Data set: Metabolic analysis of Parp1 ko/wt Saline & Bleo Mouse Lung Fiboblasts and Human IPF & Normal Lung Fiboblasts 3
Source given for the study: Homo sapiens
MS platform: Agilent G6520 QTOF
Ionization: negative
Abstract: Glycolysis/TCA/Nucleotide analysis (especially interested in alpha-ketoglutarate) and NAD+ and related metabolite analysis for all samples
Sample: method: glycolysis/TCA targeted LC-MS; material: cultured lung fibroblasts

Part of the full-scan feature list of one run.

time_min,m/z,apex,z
31.89,135.893,9.0e2,-
31.89,199.169,8.1e2,-
31.89,234.003,5.9e2,-
31.91,235.180,1.2e3,-
31.91,269.246,9.9e2,-
31.91,724.984,9.2e2,-
31.91,286.912,7.6e2,-
31.91,330.917,7.4e2,-
31.98,151.048,7.2e2,-
31.98,249.974,6.6e2,-
31.99,171.101,1.1e3,-
31.99,121.031,9.5e2,-
32.01,242.175,7.1e2,-
32.03,281.249,1.2e3,-
32.03,316.060,6.4e2,-
32.04,183.004,9.0e2,-
32.04,884.006,8.3e2,-
32.04,130.087,8.0e2,-
32.04,603.960,6.9e2,-
32.04,347.013,6.5e2,-
32.06,935.965,1.2e3,-
32.06,271.156,8.2e2,-
32.06,269.248,7.9e2,-
32.06,262.061,7.0e2,-
32.06,723.492,6.8e2,-
32.06,380.987,6.1e2,-
32.06,968.992,6.0e2,-
32.09,232.924,1.5e3,-
32.09,174.951,6.2e2,-
32.11,263.056,1.1e3,-
32.11,345.088,9.3e2,-
32.11,174.989,7.9e2,-
32.11,265.146,6.6e2,-
32.11,305.248,6.1e2,-
32.13,978.976,8.9e2,-
32.13,195.028,6.4e2,-
32.13,136.932,5.9e2,-
32.14,248.042,1.5e3,-
32.14,209.070,8.4e2,-
32.16,1008.002,1.1e3,-
32.16,357.930,8.5e2,-
32.16,286.909,7.7e2,-
32.18,150.934,9.8e2,-
32.18,709.941,6.6e2,-
32.19,211.064,7.5e2,-
32.21,274.050,1.2e3,-
32.24,210.930,1.8e3,-
32.26,281.249,1.5e3,-
32.26,481.965,7.0e2,-
32.26,183.003,6.9e2,-
32.26,828.987,6.2e2,-
32.28,755.982,1.7e3,-
32.28,299.002,8.3e2,-
32.28,176.987,7.4e2,-
32.29,897.017,1.1e3,-
32.29,796.020,8.9e2,-
32.29,195.032,6.7e2,-
32.29,305.246,6.6e2,-
32.31,305.019,9.7e2,-
32.31,347.007,9.1e2,-
32.31,423.090,6.1e2,-
32.33,176.991,7.2e2,-
32.34,209.066,8.1e2,-
32.36,253.217,1.2e3,-
32.36,250.040,8.1e2,-
32.36,225.080,6.8e2,-
32.38,603.954,8.0e2,-
32.38,113.021,6.8e2,-
32.38,303.230,6.8e2,-
32.38,174.991,6.5e2,-
32.39,248.046,1.7e3,-
32.39,135.895,1.1e3,-
32.43,785.981,1.1e3,-
32.43,177.037,8.0e2,-
32.43,481.957,6.8e2,-
32.43,858.975,6.6e2,-
32.44,199.169,8.5e2,-
32.44,262.059,6.7e2,-
32.44,293.181,6.1e2,-
32.46,263.053,1.4e3,-
32.46,177.040,1.0e3,-
32.46,316.065,7.9e2,-
32.46,150.932,6.4e2,-
32.48,150.937,6.7e2,-
32.51,725.992,6.3e2,-
32.51,187.098,6.3e2,-
32.53,121.035,1.3e3,-
32.53,176.988,9.8e2,-
32.53,603.964,6.5e2,-
32.53,437.103,6.4e2,-
32.53,271.153,6.2e2,-
32.54,235.179,1.2e3,-
32.56,174.954,8.1e2,-
32.56,271.158,6.9e2,-
32.58,305.016,6.5e2,-
32.59,935.968,1.6e3,-
32.59,263.050,1.3e3,-
32.59,785.979,1.2e3,-
32.59,151.053,9.2e2,-
32.59,828.990,6.6e2,-
32.59,339.028,6.3e2,-
32.61,715.972,9.9e2,-
32.61,242.174,7.1e2,-
32.63,299.000,8.1e2,-
32.63,316.060,6.5e2,-
32.64,736.985,6.1e2,-
32.66,112.984,6.1e2,-
32.68,269.246,8.0e2,-
32.69,265.145,6.7e2,-
32.69,250.036,6.2e2,-
32.71,232.924,1.5e3,-
32.71,143.109,1.0e3,-
32.71,724.983,8.2e2,-
32.73,725.498,7.3e2,-
32.73,151.053,7.1e2,-
32.73,357.932,6.0e2,-
32.78,195.029,7.0e2,-
32.78,279.234,6.2e2,-
32.78,250.040,6.0e2,-
32.79,121.030,9.9e2,-
32.81,253.215,1.3e3,-
32.81,274.049,1.2e3,-
32.81,136.932,7.5e2,-
32.81,249.973,6.5e2,-
32.83,116.971,1.4e3,-
32.83,177.040,8.9e2,-
32.86,281.249,1.2e3,-
32.86,357.931,8.7e2,-
32.86,152.932,7.8e2,-
32.86,209.066,5.9e2,-
32.88,325.011,6.8e2,-
32.89,330.916,8.2e2,-
32.89,725.990,7.1e2,-
32.89,347.007,6.3e2,-
32.89,709.941,6.3e2,-
32.91,176.986,9.5e2,-
32.91,271.156,7.0e2,-
32.93,136.932,9.1e2,-
32.94,235.180,1.1e3,-
32.96,417.073,8.9e2,-
32.96,116.930,8.3e2,-
32.96,262.061,6.0e2,-
32.98,305.020,9.3e2,-
32.98,209.070,8.5e2,-
32.98,757.977,8.2e2,-
32.99,858.975,6.7e2,-
32.99,960.966,6.6e2,-
33.01,1008.002,9.6e2,-
33.01,174.952,6.6e2,-
33.03,293.173,8.6e2,-
33.03,345.090,8.4e2,-
33.03,286.909,8.0e2,-
33.04,271.086,9.4e2,-
33.04,423.096,6.2e2,-
33.06,281.247,1.4e3,-
33.06,269.244,8.5e2,-
33.06,142.020,6.2e2,-
33.06,151.053,6.2e2,-
33.08,121.031,1.3e3,-
33.08,143.108,1.3e3,-
33.08,999.012,8.1e2,-
33.08,183.004,7.0e2,-
33.08,242.217,6.2e2,-
33.09,345.085,8.9e2,-
33.09,286.102,6.8e2,-
33.09,176.990,6.7e2,-
33.11,199.168,6.3e2,-
33.11,339.030,6.3e2,-
33.13,724.986,6.7e2,-
33.18,242.176,6.4e2,-
33.18,736.484,6.0e2,-
33.19,305.022,8.0e2,-
33.19,223.021,7.0e2,-
33.19,796.025,6.9e2,-
33.21,724.481,8.5e2,-
33.23,232.924,1.3e3,-
33.23,121.030,1.1e3,-
33.23,279.231,5.9e2,-
33.26,263.053,1.5e3,-
33.26,116.928,8.5e2,-
33.26,130.087,8.0e2,-
33.26,265.146,6.2e2,-
33.29,286.911,9.2e2,-
33.29,725.509,6.5e2,-
33.33,223.019,7.1e2,-
33.34,113.020,6.7e2,-
33.34,347.007,6.5e2,-
33.34,709.934,6.1e2,-
33.36,235.178,1.0e3,-
33.36,269.246,8.0e2,-
33.36,357.927,7.4e2,-
33.36,136.931,7.4e2,-
33.36,347.012,6.0e2,-
33.38,325.019,7.9e2,-
33.38,211.064,6.1e2,-
33.39,143.108,1.1e3,-
33.39,150.933,9.1e2,-
33.39,262.056,6.5e2,-
33.39,173.954,6.0e2,-
33.41,311.168,1.6e3,-
